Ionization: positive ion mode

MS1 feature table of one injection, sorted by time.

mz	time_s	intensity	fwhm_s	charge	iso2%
159.967	276	1.1e1	6	-	-
141.965	277	4.9e1	10	-	-
172.003	277	1.5e1	4	-	-
117.936	278	7.7e0	4	-	-
695.161	278	3.0e0	5	-	-
142.968	278	6.9e0	5	-	-
358.147	279	7.4e1	4	-	-
543.185	279	7.3e1	2	-	-
113.966	279	6.4e1	17	-	-
520.195	279	9.7e1	3	-	-
593.151	279	8.4e1	5	-	-
758.220	279	5.1e1	4	-	-
626.207	279	1.3e1	2	-	-
137.070	280	2.7e1	3	-	-
165.061	281	4.7e1	3	-	-
165.053	281	3.1e1	3	-	-
360.150	281	2.5e1	3	-	-
112.021	281	1.2e1	3	-	-
595.171	282	5.2e1	5	-	-
184.992	282	5.1e0	6	-	-
464.120	283	4.1e1	3	-	-
241.877	283	5.7e0	3	-	-
100.514	284	1.1e1	5	-	-
448.087	284	7.1e0	3	-	-
357.148	286	5.1e0	3	-	-
102.091	286	9.0e0	5	-	-
143.968	286	7.1e0	4	-	-
171.146	286	4.1e0	5	-	-
130.970	287	6.4e1	6	-	-
236.946	287	6.1e0	6	-	-
112.017	288	1.8e1	8	-	-
577.169	288	4.0e1	4	-	-
155.004	289	1.6e1	5	-	-
141.960	290	5.3e1	5	-	-
431.192	290	6.6e0	5	-	-
147.048	290	9.5e1	4	-	-
195.062	291	1.1e1	5	-	-
111.982	291	1.7e1	6	-	-
745.218	291	1.6e1	3	-	-
114.072	291	9.1e0	5	-	-
793.195	293	9.4e1	4	-	-
648.096	293	2.7e1	4	-	-
169.979	294	1.1e1	4	-	-
154.987	295	1.8e1	4	-	-
112.960	296	1.7e1	7	-	-
113.023	296	6.1e0	5	-	-
596.125	296	5.1e0	4	-	-
110.014	297	1.4e1	7	-	-
273.169	298	1.9e1	3	-	-
355.135	299	3.4e1	4	-	-
158.006	299	9.8e0	4	-	-
114.080	299	1.6e1	3	-	-
169.995	299	1.1e1	6	-	-
671.197	300	5.2e1	4	-	-
110.017	300	1.7e1	4	-	-
126.959	300	7.1e0	6	-	-
208.958	300	5.1e0	5	-	-
130.970	301	7.3e1	11	-	-
128.955	301	6.1e1	20	-	-
493.132	302	2.1e1	4	-	-
184.987	302	8.1e0	4	-	-
126.977	302	4.1e0	5	-	-
111.019	304	5.2e1	14	-	-
141.959	304	4.8e1	4	-	-
351.083	304	5.8e0	3	-	-
128.956	305	6.4e1	10	-	-
509.142	305	2.9e1	3	-	-
139.994	305	1.3e1	4	-	-
143.964	305	9.1e0	4	-	-
112.009	306	2.3e1	8	-	-
172.010	306	1.2e1	6	-	-
130.020	306	4.1e0	3	-	-
595.173	307	4.2e1	4	-	-
110.022	307	1.9e1	5	-	-
141.965	307	5.4e1	7	-	-
154.994	307	1.7e1	5	-	-
111.517	307	8.4e0	4	-	-
569.198	308	5.0e1	5	-	-
787.228	308	2.3e1	4	-	-
115.969	308	1.4e1	5	-	-
130.972	308	7.2e1	2	-	-
111.020	310	4.7e1	5	-	-
802.248	310	3.3e1	6	-	-
111.520	310	5.1e0	3	-	-
114.971	311	1.3e1	4	-	-
520.188	311	5.5e0	4	-	-
113.967	312	7.8e1	37	-	-
100.503	312	5.1e0	6	-	-
102.026	312	4.1e0	5	-	-
785.190	313	3.0e0	4	-	-
156.989	313	8.1e0	4	-	-
130.973	314	6.7e1	4	-	-
112.960	314	1.9e1	4	-	-
186.968	316	3.8e1	7	-	-
141.967	317	4.0e1	4	-	-
201.024	317	6.3e0	4	-	-
126.958	317	5.1e0	4	-	-
588.077	317	8.2e1	3	-	-
1039.191	318	8.1e1	3	-	-
589.093	318	2.5e1	4	-	-
214.187	318	3.7e1	4	-	-
114.973	318	1.1e1	5	-	-
355.112	318	1.0e1	6	-	-
102.091	318	7.1e0	5	-	-
117.945	319	1.0e1	4	-	-
689.204	319	1.2e1	3	-	-
158.004	320	8.0e0	5	-	-
111.021	321	6.8e1	22	-	-
143.963	321	1.0e1	6	-	-
169.984	322	1.7e1	5	-	-
431.152	322	9.3e0	3	-	-
186.966	322	4.5e1	4	-	-
772.232	322	3.0e0	3	-	-
110.020	323	1.7e1	6	-	-
117.941	323	5.6e0	3	-	-
185.124	323	8.1e0	5	-	-
141.965	324	5.8e1	22	-	-
112.014	324	2.1e1	3	-	-
139.017	324	1.1e1	5	-	-
171.161	324	7.1e0	4	-	-
241.890	325	1.1e1	5	-	-
126.967	325	8.1e0	5	-	-
775.207	326	8.1e0	4	-	-
110.023	328	1.9e1	6	-	-
153.984	328	4.8e0	6	-	-
100.515	328	1.1e1	6	-	-
112.965	329	1.2e1	4	-	-
114.970	329	1.2e1	5	-	-
149.952	330	1.2e1	5	-	-
114.978	330	1.1e1	5	-	-
692.217	331	1.4e1	5	-	-
101.049	331	3.0e0	5	-	-
285.176	332	8.1e0	4	-	-
641.155	332	4.1e0	4	-	-
400.212	333	7.1e0	4	-	-
186.961	334	5.0e1	10	-	-
114.076	334	1.0e1	8	-	-
124.967	334	8.1e0	5	-	-
165.999	334	5.0e0	8	-	-
130.965	335	5.1e1	3	-	-
113.026	336	6.1e0	4	-	-
126.962	336	1.1e1	5	-	-
110.019	337	2.2e1	8	-	-
184.985	337	1.0e1	3	-	-
100.012	337	5.1e0	4	-	-
563.286	338	1.4e1	4	-	-
101.040	338	4.1e0	6	-	-
171.151	339	6.9e0	6	-	-
429.119	339	1.5e1	5	-	-
130.971	340	7.9e1	15	-	-
169.986	340	2.5e1	4	-	-
154.991	340	2.3e1	5	-	-
128.958	341	6.7e1	8	1	-
331.092	341	8.1e0	3	-	-
112.515	344	4.1e0	5	-	-
111.022	345	7.3e1	22	-	-
126.970	345	1.0e1	5	-	-
494.128	345	5.1e0	2	-	-
115.965	345	2.4e1	2	-	-
581.122	345	5.6e0	6	-	-
112.023	346	2.4e1	4	-	-
138.980	346	6.1e0	4	-	-
112.520	346	6.1e0	4	-	-
102.507	346	4.1e0	5	-	-
112.017	347	2.8e1	9	-	-
100.505	347	1.7e1	9	-	-
143.960	347	1.2e1	4	-	-
141.967	347	6.0e1	3	-	-
110.015	349	1.9e1	2	-	-
114.070	349	5.9e0	3	-	-
128.954	350	6.7e1	18	-	-
114.970	350	8.7e0	5	-	-
126.961	350	6.0e0	4	-	-
127.971	350	4.1e0	5	-	-
141.964	351	6.0e1	5	-	-
171.992	351	1.5e1	3	-	-
113.967	351	8.2e1	44	-	-
158.007	351	1.3e1	4	-	-
565.130	351	5.1e0	5	-	-
130.968	354	6.4e1	4	-	-
139.986	354	1.3e1	4	-	-
171.153	354	1.2e1	4	-	-
186.962	355	5.9e1	6	-	-
717.226	356	8.7e0	3	-	-
1713.854	356	1.2e1	4	-	-
102.092	356	8.1e0	5	-	-
111.020	357	7.3e1	4	-	-
112.958	357	1.4e1	3	-	-
1292.134	358	7.1e0	2	-	-
110.019	358	2.2e1	7	-	-
1707.430	359	9.1e0	3	-	-
182.979	360	1.4e1	7	-	-
100.509	360	1.6e1	8	-	-
154.999	361	1.9e1	6	-	-
241.896	361	1.8e1	4	-	-
186.957	361	3.8e1	5	-	-
1023.442	362	5.1e0	5	-	-
1471.232	362	5.1e0	4	-	-
141.965	363	6.8e1	14	-	-
112.018	363	2.9e1	3	-	-
128.955	363	6.8e1	19	-	-
111.519	363	9.2e0	9	-	-
111.020	364	6.6e1	6	-	-
111.984	364	2.6e1	6	-	-
659.205	365	5.5e1	4	-	-
115.969	365	2.3e1	5	-	-
660.177	365	1.6e1	5	-	-
275.891	365	6.1e0	2	-	-
138.973	366	3.0e0	3	-	-
112.016	366	3.7e1	3	-	-
669.181	367	6.1e0	5	-	-
125.965	367	6.1e0	4	-	-
113.010	368	6.1e0	5	-	-
153.129	369	3.0e0	4	-	-
140.995	370	5.1e0	7	-	-
112.021	372	2.7e1	6	-	-
156.979	372	1.9e1	4	-	-
110.020	372	2.4e1	5	-	-
142.965	372	1.2e1	4	-	-
130.971	373	8.0e1	6	-	-
143.965	373	1.5e1	5	-	-
149.960	374	1.2e1	5	-	-
131.978	374	8.4e0	7	-	-
213.910	374	6.1e0	5	-	-
100.509	375	1.7e1	5	-	-
117.953	375	9.1e0	5	-	-
890.646	375	3.0e0	4	-	-
102.023	376	5.1e0	4	-	-
128.958	377	6.7e1	9	-	-
130.967	377	6.4e1	7	-	-
112.944	377	4.1e0	5	-	-
112.988	377	6.4e0	4	-	-
112.967	378	1.3e1	4	-	-
149.963	379	1.6e1	6	-	-
149.053	380	4.1e0	4	-	-
144.990	381	6.1e0	4	-	-
439.102	381	4.1e0	4	-	-
114.078	383	9.1e0	5	-	-
176.971	383	7.1e0	8	-	-
125.968	383	6.1e0	6	-	-
1705.540	383	5.1e0	5	-	-
145.927	384	9.2e0	5	-	-
112.018	385	4.2e1	13	-	-
100.510	385	1.6e1	6	-	-
159.973	386	2.1e1	8	-	-
303.891	386	1.4e1	5	-	-
154.997	386	2.1e1	7	-	-
114.974	386	1.4e1	8	-	-
102.091	387	1.2e1	8	-	-
111.521	387	1.1e1	6	-	-
141.965	388	6.5e1	14	-	-
110.019	388	2.5e1	7	-	-
100.506	389	1.4e1	2	-	-
110.022	389	2.5e1	13	-	-
159.967	390	1.5e1	3	-	-
142.969	391	1.0e1	4	-	-
171.161	391	6.3e0	5	-	-
1461.814	391	1.5e1	3	-	-
139.026	391	9.1e0	5	-	-
128.955	392	7.8e1	15	-	-
138.991	392	4.1e0	6	-	-
130.970	392	8.2e1	14	-	-
115.967	392	2.3e1	16	-	-
139.994	393	1.8e1	4	-	-
159.977	394	1.4e1	5	-	-
163.107	394	4.1e0	4	-	-
126.961	395	1.0e1	4	-	-
113.020	395	6.1e0	4	-	-
171.995	396	2.2e1	11	-	-
137.991	396	5.6e0	5	-	-
186.969	397	5.6e1	5	-	-
236.941	397	8.1e0	4	-	-
169.980	398	1.3e1	4	-	-
139.035	398	9.3e0	5	-	-
549.295	399	2.0e1	5	-	-
245.868	399	3.9e0	4	-	-
102.028	399	3.0e0	4	-	-
128.956	400	7.0e1	6	-	-
145.931	400	1.5e1	5	-	-
111.520	400	9.1e0	4	-	-
114.973	401	2.4e1	11	-	-
112.518	401	7.1e0	5	-	-
176.984	401	7.1e0	4	-	-
169.982	403	2.5e1	4	-	-
130.971	403	8.3e1	12	-	-
126.965	404	1.0e1	3	-	-
111.988	405	2.3e1	5	-	-
117.938	405	1.1e1	4	-	-
101.500	405	4.1e0	3	-	-
114.072	406	1.3e1	4	-	-
141.965	406	6.9e1	14	-	-
155.986	407	5.7e0	4	-	-
100.013	408	6.1e0	4	-	-
113.009	408	5.2e0	7	-	-
112.016	409	4.1e1	6	-	-
151.954	409	4.3e0	4	-	-
159.970	409	2.0e1	6	-	-
112.963	409	1.8e1	10	-	-
110.020	410	3.2e1	27	-	-
184.987	410	1.3e1	4	-	-
643.149	410	3.0e0	5	-	-
100.510	410	2.2e1	10	-	-
115.966	411	3.0e1	4	-	-
145.940	411	1.5e1	4	-	-
128.954	414	8.4e1	9	-	-
113.967	414	8.4e1	37	-	-
130.970	414	7.7e1	22	-	-
154.997	415	2.8e1	5	-	-
137.983	415	1.2e1	5	-	-
157.047	415	4.1e0	3	-	-
151.952	415	4.1e0	4	-	-
102.088	416	1.1e1	5	-	-
182.981	416	2.1e1	5	-	-
156.962	416	1.5e1	4	-	-
100.504	416	1.4e1	4	-	-
186.964	417	6.1e1	7	-	-
145.930	417	1.3e1	4	-	-
149.030	418	9.1e0	3	-	-
112.019	418	4.0e1	11	-	-
114.970	419	1.3e1	3	-	-
208.956	420	3.0e0	3	-	-
519.102	420	4.1e0	3	-	-
100.507	422	1.6e1	8	-	-
715.065	423	7.1e0	3	-	-
100.008	423	4.1e0	4	-	-
171.147	423	4.1e0	4	-	-
114.075	424	9.6e0	5	-	-
112.014	424	3.5e1	5	-	-
528.164	425	5.5e1	3	-	-
142.966	425	8.1e0	4	-	-
102.505	425	4.1e0	5	-	-
714.086	425	2.0e1	5	-	-
115.974	426	2.0e1	5	-	-
549.124	426	1.4e1	4	-	-
141.960	426	4.8e1	9	-	-
109.102	427	5.6e0	4	-	-
167.148	428	1.2e1	4	-	-
113.018	428	8.1e0	4	-	-
186.966	428	4.5e1	5	-	-
107.087	428	9.1e0	3	-	-
159.121	430	3.7e1	5	-	-
680.446	430	2.1e1	6	-	-
115.965	430	1.9e1	4	-	-
713.392	431	7.0e1	3	-	-
360.282	431	5.9e1	6	-	-
266.068	431	8.4e1	3	-	-
385.161	431	7.8e1	6	-	-
679.452	431	6.1e1	4	-	-
213.155	431	4.2e1	7	-	-
177.135	431	3.9e1	5	-	-
1092.518	431	1.4e1	5	-	-
102.095	431	1.2e1	4	-	-
307.092	432	5.9e1	6	-	-
177.053	432	5.1e0	4	-	-
113.027	432	8.1e0	6	-	-
154.996	433	3.7e1	7	-	-
557.168	433	2.4e1	4	-	-
126.960	434	1.0e1	3	-	-
186.966	434	5.5e1	3	-	-
331.081	434	2.4e1	6	-	-
149.946	434	1.1e1	5	-	-
258.892	435	1.5e1	4	-	-
186.961	437	5.8e1	3	-	-
236.942	437	1.0e1	4	-	-
110.018	437	3.0e1	6	-	-
155.980	438	5.3e0	6	-	-
100.509	438	2.3e1	9	-	-
137.983	438	1.2e1	4	-	-
142.959	439	6.7e0	4	-	-
130.972	440	7.4e1	5	-	-
139.993	440	2.0e1	3	-	-
124.958	440	5.2e0	6	-	-
101.067	440	5.1e0	3	-	-
111.981	440	2.7e1	11	-	-
128.956	441	8.9e1	21	-	-
182.991	442	1.7e1	4	-	-
100.959	442	4.1e0	6	-	-
154.993	443	2.5e1	6	-	-
139.984	445	1.5e1	4	-	-
145.933	445	1.3e1	4	-	-
224.003	445	5.1e0	2	-	-
111.523	445	1.1e1	5	-	-
172.003	446	1.6e1	3	-	-
169.982	446	2.6e1	7	-	-
158.007	446	8.2e0	6	-	-
141.965	448	6.8e1	6	-	-
129.951	448	5.1e0	5	-	-
145.947	448	1.9e1	4	-	-
128.954	449	7.4e1	15	-	-
111.988	449	4.0e1	6	-	-
110.020	449	3.0e1	28	-	-
100.509	449	1.8e1	9	-	-
137.985	449	7.7e0	5	-	-
303.881	450	8.1e0	6	-	-
165.136	451	3.2e1	5	-	-
186.963	451	5.5e1	6	-	-
114.975	452	1.3e1	4	-	-
102.097	453	6.9e0	4	-	-
278.222	454	5.8e1	4	-	-
683.481	454	5.7e1	6	-	-
